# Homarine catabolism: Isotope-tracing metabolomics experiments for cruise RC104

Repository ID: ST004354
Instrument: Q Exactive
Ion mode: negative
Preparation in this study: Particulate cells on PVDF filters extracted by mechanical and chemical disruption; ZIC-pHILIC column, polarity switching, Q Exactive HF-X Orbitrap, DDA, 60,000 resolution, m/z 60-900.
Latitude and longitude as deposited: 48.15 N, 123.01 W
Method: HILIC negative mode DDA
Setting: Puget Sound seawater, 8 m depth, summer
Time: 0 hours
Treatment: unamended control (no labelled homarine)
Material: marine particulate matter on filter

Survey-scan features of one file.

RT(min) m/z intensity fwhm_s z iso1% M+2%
19.15 264.9427 1.7e4 113 - - -
19.15 128.0340 1.6e4 41 - - -
19.15 244.9249 1.6e4 15 - - -
19.15 271.9003 1.2e4 9 - - -
19.17 111.0550 8.8e4 58 - - -
19.17 61.0142 2.4e4 20 - - -
19.17 200.9529 1.5e4 115 - - -
19.17 220.9439 1.4e4 33 - - -
19.17 182.9547 1.3e4 16 - - -
19.17 167.0565 1.2e4 5 - - -
19.19 212.8741 4.2e4 15 - - -
19.19 100.0026 2.3e4 17 - - -
19.19 117.0908 1.3e4 43 - - -
19.19 239.9489 1.3e4 61 - - -
19.19 316.9010 1.2e4 12 - - -
19.21 61.0167 5.6e4 11 - - -
19.21 107.0366 1.2e4 15 - - -
19.21 172.9693 1.2e4 13 - - -
19.21 76.9967 1.2e4 30 - - -
19.24 302.0247 1.7e4 21 - - -
19.24 184.0065 1.6e4 16 - - -
19.24 338.8955 1.6e4 86 - - -
19.24 208.9406 1.5e4 20 - - -
19.26 248.9219 1.3e4 19 - - -
19.26 112.0503 1.3e4 12 - - -
19.28 199.9563 1.7e4 43 - - -
19.28 237.1238 1.6e4 8 - - -
19.28 230.1042 1.3e4 14 - - -
19.28 88.0027 1.3e4 61 - - -
19.28 124.0584 1.2e4 12 - - -
19.30 212.1305 3.5e4 26 - - -
19.30 136.9388 2.3e4 8 - - -
19.30 298.9031 1.7e4 35 - - -
19.30 270.0654 1.4e4 20 - - -
19.30 168.0768 1.3e4 35 - - -
19.30 121.0587 1.2e4 24 - - -
19.30 129.0545 1.2e4 7 - - -
19.33 212.0168 3.3e4 47 - - -
19.34 61.0172 5.7e4 18 - - -
19.34 199.1695 1.5e4 57 - - -
19.34 137.0538 1.5e4 85 - - -
19.34 155.0451 1.4e4 33 - - -
19.34 61.0031 1.3e4 47 - - -
19.37 76.9867 3.6e4 13 - - -
19.37 72.0078 1.4e4 52 - - -
19.37 61.0262 1.3e4 9 - - -
19.38 173.1034 4.6e4 42 - - -
19.38 61.0362 4.2e4 14 - - -
19.38 84.0190 3.9e4 7 - - -
19.38 127.0500 3.4e4 9 - - -
19.38 112.0391 3.4e4 10 - - -
19.38 94.0033 3.3e4 28 - - -
19.38 147.0553 1.8e4 7 - - -
19.38 212.3620 1.5e4 12 - - -
19.41 232.9642 1.6e4 12 - - -
19.41 233.9340 1.2e4 12 - - -
19.43 121.0280 2.4e4 9 - - -
19.43 158.9553 1.6e4 105 - - -
19.45 217.0711 4.3e4 9 - - -
19.45 302.0266 2.5e4 11 - - -
19.45 61.0088 1.2e4 15 - - -
19.45 262.9118 1.2e4 9 - - -
19.47 235.1209 2.0e4 13 - - -
19.47 168.9601 1.7e4 13 - - -
19.47 93.0000 1.5e4 21 - - -
19.47 165.0183 1.3e4 46 - - -
19.47 270.0655 1.3e4 30 - - -
19.47 125.8988 1.2e4 8 - - -
19.52 246.9293 1.7e4 68 - - -
19.52 295.8869 1.5e4 10 - - -
19.52 122.0235 1.3e4 30 - - -
19.54 61.1149 9.3e4 11 - - -
19.54 61.0141 1.7e4 30 - - -
19.54 202.9396 1.4e4 30 - - -
19.54 123.6817 1.2e4 30 - - -
19.56 121.0281 2.7e4 12 - - -
19.56 131.0814 1.4e4 21 - - -
19.56 275.9075 1.4e4 17 - - -
19.56 136.9782 1.3e4 22 - - -
19.56 159.0302 1.2e4 38 - - -
19.58 324.8821 1.7e4 12 - - -
19.58 119.0350 1.5e4 16 - - -
19.58 271.9005 1.3e4 20 - - -
19.61 61.0167 3.4e4 12 - - -
19.61 171.1381 1.9e4 15 - - -
19.61 168.0405 1.9e4 7 - - -
19.61 231.9676 1.7e4 15 - - -
19.61 207.0882 1.6e4 20 - - -
19.61 164.0648 1.2e4 24 - - -
19.65 211.2786 4.6e4 15 - - -
19.65 124.0585 1.2e4 11 - - -
19.67 61.0008 9.6e4 7 - - -
19.67 61.1150 7.9e4 8 - - -
19.67 182.9547 1.3e4 19 - - -
19.70 212.1327 2.4e4 20 - - -
19.70 220.9158 1.9e4 44 - - -
19.70 61.0201 1.4e4 32 - - -
19.70 94.9925 1.3e4 12 - - -
19.72 61.0168 6.3e4 11 - - -
19.72 166.9565 1.3e4 12 - - -
19.72 126.0184 1.3e4 19 - - -
19.72 61.0044 1.2e4 25 - - -
19.72 296.8974 1.2e4 10 - - -
19.72 253.9022 1.2e4 13 - - -
19.74 211.2788 3.8e4 7 - - -
19.74 214.9330 3.3e4 42 - - -
19.74 129.0293 2.3e4 66 - - -
19.74 157.0106 1.7e4 23 - - -
19.74 232.9642 1.6e4 25 - - -
19.74 200.9530 1.3e4 31 - - -
19.74 61.0020 1.3e4 18 - - -
19.74 115.0055 1.2e4 16 - - -
19.74 228.9331 1.2e4 9 - - -
19.76 115.0136 2.7e4 10 - - -
19.76 242.4231 1.9e4 25 - - -
19.76 79.0288 1.8e4 46 - - -
19.76 154.0863 1.3e4 12 - - -
19.76 235.1209 1.2e4 18 - - -
19.78 220.9440 1.9e4 20 - - -
19.78 168.0768 1.5e4 33 - - -
19.81 141.0002 7.1e4 108 - - -
19.81 188.0569 2.3e4 27 - - -
19.81 164.0819 2.3e4 27 - - -
19.81 108.0441 1.9e4 43 - - -
19.81 96.0190 1.7e4 17 - - -
19.81 153.0295 1.7e4 61 - - -
19.81 84.0441 1.7e4 67 - - -
19.81 115.0288 1.6e4 26 - - -
19.81 155.0451 1.6e4 32 - - -
19.81 149.0821 1.4e4 12 - - -
19.81 123.0381 1.3e4 10 - - -
19.83 117.0194 3.2e4 30 - - -
19.83 245.9133 2.8e4 17 - - -
19.83 263.9116 2.1e4 13 - - -
19.83 137.0538 1.6e4 21 - - -
19.83 136.0141 1.3e4 10 - - -
19.85 264.9427 1.6e4 24 - - -
19.85 189.0409 1.4e4 10 - - -
19.87 172.0506 1.4e4 25 - - -
19.87 293.1757 1.3e4 29 - - -
19.87 182.0563 1.3e4 44 - - -
19.87 167.0565 1.3e4 47 - - -
19.87 218.0679 1.2e4 12 - - -
19.89 127.0500 3.2e4 18 - - -
19.89 61.0138 2.0e4 38 - - -
19.89 162.0775 1.9e4 10 - - -
19.89 162.0299 1.8e4 33 - - -
19.89 61.0251 1.5e4 16 - - -
19.89 155.0353 1.4e4 21 - - -
19.89 72.9918 1.4e4 13 - - -
19.89 169.0510 1.3e4 10 - - -
19.89 82.0478 1.2e4 25 - - -
19.91 212.0171 3.5e4 30 - - -
19.91 261.9128 2.7e4 26 - - -
19.91 107.0367 2.6e4 39 - - -
19.91 100.0026 2.2e4 37 - - -
19.91 143.0351 1.8e4 43 - - -
19.91 256.8901 1.4e4 13 - - -
19.91 123.0663 1.2e4 7 - - -
19.91 170.0462 1.2e4 22 - - -
19.94 214.9329 2.8e4 9 - - -
19.94 199.0620 1.7e4 32 - - -
19.94 88.0027 1.3e4 15 - - -
19.96 61.1150 8.8e4 8 - - -
19.96 61.0165 5.6e4 8 - - -
19.96 192.9627 1.3e4 68 - - -
19.98 232.9237 2.4e4 52 - - -
19.98 134.9847 1.4e4 52 - - -
19.98 356.8938 1.3e4 22 - - -
19.98 340.9161 1.2e4 31 - - -
19.98 283.8798 1.2e4 16 - - -
20.00 61.0169 8.7e4 4 - - -
20.00 262.9013 2.3e4 18 - - -
20.00 212.2366 2.2e4 40 - - -
20.00 256.2360 1.7e4 70 - - -
20.00 61.0205 1.2e4 22 - - -
20.02 201.0773 2.9e4 46 - - -
20.02 183.0668 2.3e4 17 - - -
20.02 225.0887 1.8e4 65 - - -
20.02 123.0300 1.5e4 90 - - -
20.02 300.9237 1.4e4 27 - - -
20.02 206.1623 1.4e4 44 - - -
20.04 172.0619 4.4e4 10 - - -
20.04 150.0298 4.0e4 6 - - -
20.04 94.0033 3.5e4 11 - - -
20.04 162.0775 2.4e4 6 - - -
20.04 203.0930 2.2e4 18 - - -
20.04 132.0191 2.1e4 16 - - -
20.04 288.9577 2.1e4 140 - - -
20.04 264.4116 1.7e4 16 - - -
20.04 231.9675 1.7e4 30 - - -
20.04 112.0503 1.6e4 35 - - -
20.04 116.0191 1.5e4 25 - - -
20.04 121.0588 1.4e4 12 - - -
20.04 122.0235 1.2e4 10 - - -
20.06 121.0282 3.5e4 24 - - -
20.06 61.0256 1.9e4 136 - - -
20.06 157.0107 1.6e4 13 - - -
20.06 249.9114 1.3e4 12 - - -
20.09 212.1307 3.3e4 36 - - -
